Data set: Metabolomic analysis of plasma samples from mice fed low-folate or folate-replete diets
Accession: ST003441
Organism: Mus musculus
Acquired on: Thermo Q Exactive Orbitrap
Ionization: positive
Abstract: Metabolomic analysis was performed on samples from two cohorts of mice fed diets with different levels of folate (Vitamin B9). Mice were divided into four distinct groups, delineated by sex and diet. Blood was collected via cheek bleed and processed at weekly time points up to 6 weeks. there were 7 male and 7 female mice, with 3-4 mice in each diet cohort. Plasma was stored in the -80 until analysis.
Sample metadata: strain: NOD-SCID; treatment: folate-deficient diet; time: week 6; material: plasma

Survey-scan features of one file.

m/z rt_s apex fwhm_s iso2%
813.681 123 9.0e5 56 -
125.015 124 5.2e7 16 30
179.062 124 2.1e7 15 33
115.054 124 1.5e6 17 -
191.044 124 1.0e6 12 -
224.084 126 2.5e8 13 33
207.057 126 8.6e7 14 31
226.180 126 2.3e7 7 -
244.191 126 7.6e6 7 -
89.060 126 4.2e6 3 -
206.073 126 3.2e6 13 -
388.253 126 1.8e6 9 -
198.185 126 1.7e6 6 -
467.266 126 1.7e6 7 -
180.175 126 1.4e6 7 -
478.329 126 8.6e5 5 -
193.144 126 8.5e5 6 -
222.068 127 3.6e6 19 39
114.091 127 3.4e6 8 -
344.228 127 2.7e6 7 -
130.086 127 1.8e6 9 -
152.128 127 1.3e6 5 -
327.201 127 1.3e6 5 -
225.082 127 1.0e6 13 -
208.070 127 8.7e5 9 -
141.010 127 7.9e5 15 -
135.102 128 5.1e7 7 -
254.094 128 3.6e7 15 31
73.065 128 4.9e6 7 -
117.091 128 3.8e6 7 -
237.106 128 2.8e6 12 -
211.144 128 8.7e5 8 -
283.175 129 4.7e6 6 -
251.085 129 2.8e6 10 -
253.100 130 9.6e6 6 47
248.222 130 8.9e6 11 -
300.201 130 4.3e6 6 -
212.165 130 3.0e6 5 -
346.222 130 1.8e6 8 -
400.151 130 9.3e5 6 -
302.196 131 1.2e8 5 2
414.131 131 4.8e7 6 30
239.149 131 3.3e7 5 1
256.175 131 4.0e6 5 -
188.074 131 3.9e6 5 -
133.086 131 1.7e6 9 -
430.126 131 1.1e6 5 -
225.049 131 9.2e5 19 -
102.091 131 9.1e5 6 -
222.059 131 8.8e5 5 -
198.149 131 8.1e5 5 -
827.748 132 6.9e6 12 -
218.102 132 6.0e6 8 -
833.423 132 3.5e6 8 -
130.050 132 2.6e6 9 -
402.212 132 1.1e6 6 -
172.060 132 9.8e5 9 -
835.744 132 9.7e5 9 -
177.112 132 7.4e5 14 -
273.076 134 9.9e5 26 -
195.123 137 1.0e7 15 -
205.042 137 2.4e6 17 30
223.052 137 2.2e6 19 -
209.073 137 8.9e5 23 -
240.079 138 7.0e7 18 33
177.047 138 2.7e6 19 36
151.031 138 1.5e6 20 35
195.057 140 5.9e6 17 34
242.094 140 9.5e5 17 36
221.111 142 7.7e7 19 4
125.071 142 2.9e6 20 -
246.206 143 4.9e6 22 -
124.087 145 4.1e6 37 -
252.078 147 2.4e6 30 -
125.071 149 2.9e6 7 -
169.097 150 9.5e5 13 -
254.076 150 8.0e5 30 -
146.980 153 1.9e6 30 -
85.076 154 9.8e5 7 -
73.065 156 1.3e6 108 -
114.091 157 1.0e6 30 -
226.180 157 8.7e5 11 -
151.097 159 3.0e6 17 -
194.081 161 1.7e6 27 -
238.063 162 1.4e6 30 -
125.071 163 3.0e6 16 -
256.073 163 1.1e6 23 -
204.087 168 1.3e6 32 -
118.086 168 1.0e6 90 -
125.071 169 2.4e6 8 -
172.133 170 8.8e5 218 -
202.180 172 8.0e7 19 -
85.076 172 1.4e6 5 -
123.055 181 6.5e7 10 -
400.115 181 8.8e6 32 29
154.050 182 1.0e6 13 -
136.039 182 7.9e5 12 -
85.076 184 1.5e6 6 -
112.087 184 9.1e5 138 -
246.170 186 1.0e6 26 -
